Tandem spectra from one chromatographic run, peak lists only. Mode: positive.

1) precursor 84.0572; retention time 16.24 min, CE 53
mz,intensity
54.049,22
56.050,100
74.097,26

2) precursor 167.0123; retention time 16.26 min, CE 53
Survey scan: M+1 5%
mz,intensity
56.943,44
56.965,50
118.080,100
126.018,54

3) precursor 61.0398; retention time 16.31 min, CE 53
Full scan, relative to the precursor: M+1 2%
mz,intensity
57.070,2
61.040,100

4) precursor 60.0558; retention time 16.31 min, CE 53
mz,intensity
60.045,20
60.056,100
60.081,24

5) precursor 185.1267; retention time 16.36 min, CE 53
mz,intensity
64.050,17
75.076,100
122.085,8
138.106,8
185.128,12

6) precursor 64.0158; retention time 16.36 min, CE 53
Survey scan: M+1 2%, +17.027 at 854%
mz,intensity
51.624,59
52.772,60
53.084,63
64.019,100

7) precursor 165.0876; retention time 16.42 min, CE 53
mz,intensity
60.057,30
87.053,11
88.060,21
89.068,55
91.950,7
100.056,24
113.018,6
118.080,100
136.016,6
165.089,9

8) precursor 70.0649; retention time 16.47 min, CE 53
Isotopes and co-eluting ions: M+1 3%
mz,intensity
68.050,2
70.065,100

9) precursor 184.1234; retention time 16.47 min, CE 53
mz,intensity
64.050,21
74.072,91
74.079,17
75.076,100
121.081,8
122.085,5
137.102,6
184.124,18

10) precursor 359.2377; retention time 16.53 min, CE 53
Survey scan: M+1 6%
mz,intensity
50.072,50
70.065,100
75.076,98
211.113,65
261.839,71

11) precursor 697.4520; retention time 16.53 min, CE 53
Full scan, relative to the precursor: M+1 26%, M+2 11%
mz,intensity
55.950,5
60.056,23
70.011,5
70.065,100
153.014,6
175.120,37
180.829,7
180.957,6
440.113,7
523.338,8

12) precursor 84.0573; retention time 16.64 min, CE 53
mz,intensity
56.050,100
67.054,27

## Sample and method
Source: Rattus norvegicus
Instrument: Thermo Q Exactive Orbitrap
Study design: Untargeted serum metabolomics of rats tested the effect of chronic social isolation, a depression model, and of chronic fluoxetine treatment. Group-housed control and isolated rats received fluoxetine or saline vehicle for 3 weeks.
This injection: health: control (group housed); material: serum; time: 3 weeks treatment; treatment: vehicle (saline); group: Control
Dataset: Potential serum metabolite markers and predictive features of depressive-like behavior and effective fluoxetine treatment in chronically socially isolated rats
